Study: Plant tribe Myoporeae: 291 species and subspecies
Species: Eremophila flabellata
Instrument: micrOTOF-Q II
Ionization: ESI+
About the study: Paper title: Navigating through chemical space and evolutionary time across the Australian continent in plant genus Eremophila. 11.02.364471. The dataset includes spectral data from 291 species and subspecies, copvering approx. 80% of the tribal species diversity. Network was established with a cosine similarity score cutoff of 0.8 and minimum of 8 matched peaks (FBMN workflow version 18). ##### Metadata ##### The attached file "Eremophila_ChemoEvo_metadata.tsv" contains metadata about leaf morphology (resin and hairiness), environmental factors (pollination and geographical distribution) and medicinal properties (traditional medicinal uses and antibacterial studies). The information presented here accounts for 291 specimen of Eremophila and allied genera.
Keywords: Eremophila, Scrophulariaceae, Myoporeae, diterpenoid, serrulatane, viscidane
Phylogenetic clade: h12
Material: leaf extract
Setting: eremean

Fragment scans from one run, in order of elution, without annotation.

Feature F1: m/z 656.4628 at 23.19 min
strong (>30%): 301.2142
medium (5-30%): 303.2324 283.2029 159.1184 302.2234 145.1015 304.2341 265.1898 299.2010 284.2086

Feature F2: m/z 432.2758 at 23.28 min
strong (>30%): 404.2964 405.3015
medium (5-30%): 161.0967 432.2762 117.0660 159.0881 147.0758 69.0686 121.0576 405.4295

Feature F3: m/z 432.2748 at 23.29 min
strong (>30%): 404.2966 405.2953
medium (5-30%): 132.0800 117.0679 161.0909 215.1336 120.0821 173.0968 375.2652

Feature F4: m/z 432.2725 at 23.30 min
strong (>30%): 404.2923 405.3020
medium (5-30%): 432.2788 117.0712 201.1253 161.0925 132.0755 161.1216 121.0669 134.0984

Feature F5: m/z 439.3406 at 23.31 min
strong (>30%): 125.0947 83.0484
medium (5-30%): 121.0999 205.1609 341.2832 126.0988 135.1203 219.1635 342.3022 95.0863

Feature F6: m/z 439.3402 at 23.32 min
strong (>30%): 125.0953
medium (5-30%): 83.0484 135.1153 341.2763 126.0964 109.1000
weak (<5%): 205.1585 121.0989 107.0825 187.1429

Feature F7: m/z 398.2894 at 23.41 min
strong (>30%): 370.3090 371.3155
medium (5-30%): 161.0952 202.1245 372.3180 175.1102 121.0654 171.1378 161.1579
weak (<5%): 72.0836

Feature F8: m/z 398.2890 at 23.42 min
strong (>30%): 370.3058
medium (5-30%): 371.3116 175.1083 121.0633 161.0904 69.0680 95.0883 98.0978
weak (<5%): 372.3398 123.1139

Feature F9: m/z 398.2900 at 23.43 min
strong (>30%): 370.3123 371.3109
medium (5-30%): 161.0929 98.0980 229.1529 121.0963 175.1093 69.0749 81.0683 187.1109

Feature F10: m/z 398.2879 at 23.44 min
strong (>30%): 370.3092 371.3154
medium (5-30%): 161.0941 173.0949 372.3175 147.0795 100.1117 162.0973 229.1528
weak (<5%): 371.4170

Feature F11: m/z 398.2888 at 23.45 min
strong (>30%): 370.3076
medium (5-30%): 371.3124 161.0954 175.1081 69.0688 121.0642 121.0954 372.3119 147.0816
weak (<5%): 173.0997

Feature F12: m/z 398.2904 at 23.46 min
strong (>30%): 370.3094
medium (5-30%): 371.3134 398.2937 161.0951 69.0712 175.1087 215.1512
weak (<5%): 372.3193 173.0961 246.1897

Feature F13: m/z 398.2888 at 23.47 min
strong (>30%): 370.3059 371.3139
medium (5-30%): 161.0957 69.0694 175.1143 147.1153
weak (<5%): 216.1508 229.1631 189.1156 246.2177

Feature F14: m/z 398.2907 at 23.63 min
strong (>30%): 370.3098
medium (5-30%): 371.3208 161.0997 159.0757 109.1006 213.1366
weak (<5%): 147.0848 175.1213 260.1871

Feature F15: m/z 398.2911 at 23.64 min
strong (>30%): 370.3079
medium (5-30%): 371.3130 161.1002 175.1128 69.0702 203.1650
weak (<5%): 98.0984 83.0835 284.2778 229.1579

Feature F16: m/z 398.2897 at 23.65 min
strong (>30%): 370.3086 371.3155
medium (5-30%): 398.2950 173.0947 69.0678 161.0959 229.1557 98.0959 352.3030 201.1222

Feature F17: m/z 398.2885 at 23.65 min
strong (>30%): 370.3102 371.3075
medium (5-30%): 161.0918 98.0970 69.0704 175.1087 135.0787
weak (<5%): 81.0661 363.3255 201.1259

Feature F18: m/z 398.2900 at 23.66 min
strong (>30%): 370.3111 371.3127
medium (5-30%): 161.0958 98.0978 229.1503 175.1202
weak (<5%): 100.1101 173.0933 372.3090 352.2999

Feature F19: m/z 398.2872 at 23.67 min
strong (>30%): 370.3082 371.3160
medium (5-30%): 398.2869 161.0979 121.0626 175.1117 98.0952
weak (<5%): 109.1051 370.4368 376.0047

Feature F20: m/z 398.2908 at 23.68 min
strong (>30%): 370.3081 371.3069
medium (5-30%): 161.0936 175.1125 98.0981 69.0677 246.1922 372.3040
weak (<5%): 147.0833 228.1578

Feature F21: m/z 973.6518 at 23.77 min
strong (>30%): 301.2145
medium (5-30%): 303.2310 302.2160 601.4193 619.4541 283.2011 602.4333 299.2018 159.1178 255.2020

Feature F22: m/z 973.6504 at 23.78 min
strong (>30%): 301.2147 302.2147
medium (5-30%): 299.1973 303.2304 283.1997 619.4182 281.1942 601.4222 602.4222 319.2169

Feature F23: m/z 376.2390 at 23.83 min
strong (>30%): 293.1851 209.1308 302.1859 292.1952

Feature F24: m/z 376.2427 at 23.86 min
strong (>30%): 302.1844 293.1835 292.1989 293.2486 209.1257

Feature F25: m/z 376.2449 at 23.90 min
strong (>30%): 293.1910 302.1838 292.1981 275.1666 276.1658 358.2289 209.1226

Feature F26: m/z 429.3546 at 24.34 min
strong (>30%): 109.0994 81.0661 95.0829 411.3656 155.1035 159.1194 175.1103 85.1008 69.0683 157.0974

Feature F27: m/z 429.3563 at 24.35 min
strong (>30%): 411.3600 95.0925 109.1003 393.3610 107.0873 155.1048 159.1176 119.0874 175.1076 177.1431

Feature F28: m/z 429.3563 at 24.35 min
strong (>30%): 411.3579 155.1078 109.0983 253.2023 133.1030 123.1179 175.1099 159.1139
medium (5-30%): 81.0712 69.0685

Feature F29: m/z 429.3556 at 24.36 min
strong (>30%): 155.1060 111.1158 411.3668 393.3463 95.0888 85.0987 109.0998 145.0993 394.3350 383.3651

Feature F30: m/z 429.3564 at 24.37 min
strong (>30%): 411.3608 95.0842 107.0811 175.1083 155.1022 109.0986 393.3588 412.3683 411.4363 81.0706

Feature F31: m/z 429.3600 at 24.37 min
strong (>30%): 411.3599 71.0826 81.0708 155.1054 393.3749 69.0776 253.2039 412.3820 125.0569 85.0972

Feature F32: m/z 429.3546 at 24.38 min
strong (>30%): 411.3663 81.0690 393.3575 412.3591 145.1057 155.1093 163.1100 109.0994 313.2912 411.4257

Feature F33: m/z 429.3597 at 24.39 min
strong (>30%): 411.3618 175.1084 393.3546 95.0862 81.0679 83.0850 67.0538 221.2243 69.0692 137.1308

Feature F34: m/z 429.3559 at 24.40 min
strong (>30%): 411.3573 109.1006 81.0662 393.3480 147.1151 95.0853 149.1294 412.3679 247.1726 111.1156

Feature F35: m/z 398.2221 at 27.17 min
strong (>30%): 398.2393
medium (5-30%): 398.3718
weak (<5%): 397.3026
